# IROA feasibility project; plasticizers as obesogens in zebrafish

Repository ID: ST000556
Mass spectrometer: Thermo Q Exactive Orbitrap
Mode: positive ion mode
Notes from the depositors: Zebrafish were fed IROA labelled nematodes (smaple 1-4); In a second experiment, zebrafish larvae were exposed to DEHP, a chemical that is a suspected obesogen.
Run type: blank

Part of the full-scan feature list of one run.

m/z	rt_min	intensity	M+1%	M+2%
343.187	11.11	3.0e4	-	-
617.462	11.11	2.7e4	17	-
365.169	11.11	2.1e4	-	-
253.142	11.12	3.3e4	-	-
181.159	11.12	2.8e4	-	-
199.169	11.12	7.8e4	13	-
621.418	11.12	2.1e4	-	-
616.460	11.13	7.1e4	-	-
181.086	11.13	7.9e4	10	-
91.505	11.13	2.9e4	-	-
599.436	11.13	2.6e4	-	-
167.143	11.13	2.0e4	-	-
262.237	11.13	1.8e4	-	-
89.008	11.14	1.8e4	-	-
90.507	11.14	5.7e4	-	-
151.075	11.15	2.4e4	-	-
147.080	11.15	1.6e4	-	-
102.006	11.16	8.4e4	-	-
99.505	11.16	1.7e4	-	-
90.503	11.16	5.6e4	-	-
169.533	11.17	8.7e4	21	-
224.063	11.17	7.4e4	-	-
90.550	11.17	5.2e4	-	-
225.060	11.17	4.4e4	-	-
263.055	11.17	4.2e4	-	-
182.039	11.17	2.7e4	-	-
160.527	11.17	9.3e4	21	-
325.027	11.17	3.1e4	-	-
277.177	11.17	2.9e4	-	-
126.005	11.17	1.9e4	-	-
73.532	11.18	6.8e4	-	-
99.014	11.18	4.4e4	-	-
171.138	11.18	7.9e4	12	-
157.122	11.18	5.7e4	-	-
193.159	11.18	2.4e4	-	-
233.151	11.19	2.1e4	-	-
83.517	11.20	6.2e4	-	-
89.507	11.20	1.3e5	-	-
77.999	11.20	3.2e4	-	-
341.157	11.20	3.7e4	-	-
89.107	11.21	1.6e4	-	-
90.505	11.21	5.5e4	-	-
91.505	11.22	2.5e4	-	-
183.138	11.23	3.9e4	-	-
99.557	11.23	1.8e4	-	-
155.106	11.23	1.3e5	11	-
102.061	11.23	8.3e4	-	-
73.532	11.23	5.8e4	-	-
213.148	11.23	2.3e4	-	-
216.231	11.24	4.1e4	-	-
156.600	11.25	1.8e4	-	-
82.019	11.25	3.2e4	-	-
99.557	11.25	1.7e4	-	-
73.532	11.26	5.5e4	-	-
88.023	11.27	1.4e5	-	-
89.507	11.27	1.3e5	-	-
116.015	11.27	1.9e4	-	-
102.007	11.28	8.2e4	-	-
168.086	11.28	6.8e4	24	-
102.063	11.28	6.1e4	-	-
155.143	11.28	3.7e4	-	-
79.520	11.28	1.8e4	-	-
98.984	11.29	1.1e5	-	-
90.507	11.29	6.5e4	-	-
83.517	11.29	5.3e4	-	-
211.133	11.29	2.2e4	-	-
285.130	11.29	1.9e4	-	-
195.174	11.30	4.5e4	-	-
91.505	11.30	2.6e4	-	-
183.945	11.30	2.2e4	-	-
83.517	11.31	5.7e4	-	-
244.226	11.31	4.2e4	-	-
88.023	11.31	1.3e5	-	-
201.112	11.31	5.1e4	-	-
82.019	11.31	3.0e4	-	-
268.187	11.34	5.9e4	-	-
111.055	11.34	2.8e4	-	-
81.014	11.35	1.6e4	-	-
99.505	11.35	1.7e4	-	-
90.550	11.36	2.8e4	-	-
273.252	11.36	2.2e4	-	-
229.199	11.36	1.2e5	12	-
169.122	11.36	6.7e4	-	-
281.172	11.36	1.8e4	-	-
174.602	11.37	1.9e4	-	-
187.133	11.37	1.7e4	-	-
288.921	11.37	1.7e4	-	-
99.014	11.38	4.2e4	-	-
266.151	11.38	1.1e5	21	8
211.169	11.38	3.3e4	-	-
153.091	11.39	1.7e4	-	-
89.507	11.39	1.2e5	-	-
83.517	11.39	6.3e4	-	-
313.236	11.39	2.2e4	-	-
186.185	11.39	1.6e4	-	-
331.248	11.40	6.9e4	25	-
205.179	11.41	8.8e4	12	-
163.093	11.41	4.8e4	-	-
215.163	11.41	4.0e4	-	-
142.580	11.41	2.7e4	-	-
205.614	11.41	2.1e4	-	-
102.062	11.41	7.0e4	-	-
91.542	11.41	1.8e4	-	-
90.550	11.42	4.7e4	-	-
185.153	11.42	3.4e4	-	-
181.122	11.43	6.0e4	-	-
90.507	11.43	5.3e4	-	-
223.096	11.43	2.2e4	-	-
93.024	11.43	1.8e4	-	-
115.111	11.44	2.7e4	-	-
82.022	11.44	1.4e5	-	-
89.507	11.44	1.3e5	-	-
317.195	11.45	2.5e4	-	-
102.061	11.47	7.7e4	-	-
674.507	11.47	3.9e4	38	-
81.014	11.47	1.7e4	-	-
83.517	11.47	5.5e4	-	-
99.557	11.48	1.7e4	-	-
407.299	11.49	5.9e4	26	-
429.282	11.51	6.3e4	-	-
73.532	11.51	5.8e4	-	-
90.548	11.51	5.5e4	-	-
317.048	11.51	3.5e4	-	-
83.038	11.51	2.8e4	-	-
220.563	11.51	1.9e4	-	-
91.528	11.51	1.9e4	-	-
342.101	11.52	3.0e4	-	-
299.183	11.52	2.6e4	-	-
195.174	11.52	1.8e4	-	-
99.505	11.52	1.6e4	-	-
245.174	11.52	7.8e4	18	-
227.163	11.52	4.2e4	-	-
251.126	11.52	1.7e4	-	-
183.091	11.53	2.6e4	-	-
255.156	11.53	4.0e4	-	-
123.049	11.54	1.2e5	-	-
102.006	11.54	7.8e4	-	-
89.507	11.54	1.2e5	-	-
195.137	11.54	6.8e4	-	-
167.078	11.54	1.8e4	-	-
213.148	11.55	4.1e4	-	-
172.169	11.55	3.8e4	-	-
230.247	11.56	4.3e4	-	-
209.154	11.56	2.4e4	-	-
85.076	11.57	3.0e4	-	-
343.295	11.57	2.5e4	-	-
169.159	11.58	7.8e4	12	-
73.532	11.58	5.5e4	-	-
296.164	11.59	1.7e4	-	-
82.022	11.59	1.3e5	-	-
88.023	11.59	1.2e5	-	-
229.143	11.59	9.9e4	-	-
89.507	11.60	1.2e5	-	-
127.111	11.60	3.1e4	-	-
209.116	11.60	1.7e4	-	-
293.109	11.60	4.5e4	-	-
315.090	11.60	2.7e4	-	-
175.075	11.60	2.6e4	-	-
262.177	11.60	2.1e4	-	-
151.005	11.61	1.8e4	-	-
82.019	11.61	3.0e4	-	-
272.221	11.61	2.1e4	-	-
82.022	11.61	1.3e5	-	-
101.074	11.61	1.6e4	-	-
83.517	11.62	4.6e4	-	-
88.023	11.62	1.3e5	-	-
102.007	11.62	7.1e4	-	-
113.071	11.63	2.0e4	-	-
221.117	11.63	2.2e4	-	-
137.132	11.64	1.4e5	13	-
81.070	11.64	2.9e4	-	-
90.507	11.65	5.5e4	-	-
306.264	11.65	1.9e4	-	-
89.507	11.65	1.0e5	-	-
99.014	11.65	3.9e4	-	-
226.127	11.65	2.5e4	-	-
253.106	11.65	2.0e4	-	-
206.116	11.66	5.9e4	-	-
314.240	11.66	5.4e4	12	-
73.532	11.66	4.7e4	-	-
348.275	11.66	3.4e4	26	-
211.133	11.66	3.2e4	-	-
165.091	11.66	2.9e4	-	-
151.112	11.66	2.5e4	-	-
165.128	11.66	1.8e4	-	-
81.014	11.66	1.7e4	-	-
100.076	11.67	2.5e4	-	-
277.215	11.67	2.4e4	-	-
354.231	11.67	6.5e4	14	-
255.158	11.67	3.3e4	-	-
194.106	11.67	2.6e4	-	-
369.194	11.68	2.5e4	-	-
91.505	11.68	2.6e4	-	-
113.096	11.68	2.0e4	-	-
186.221	11.68	1.7e4	-	-
213.185	11.69	2.1e4	-	-
185.100	11.69	1.9e4	-	-
73.532	11.70	5.0e4	-	-
333.263	11.71	1.8e4	-	-
90.502	11.74	3.2e4	-	-
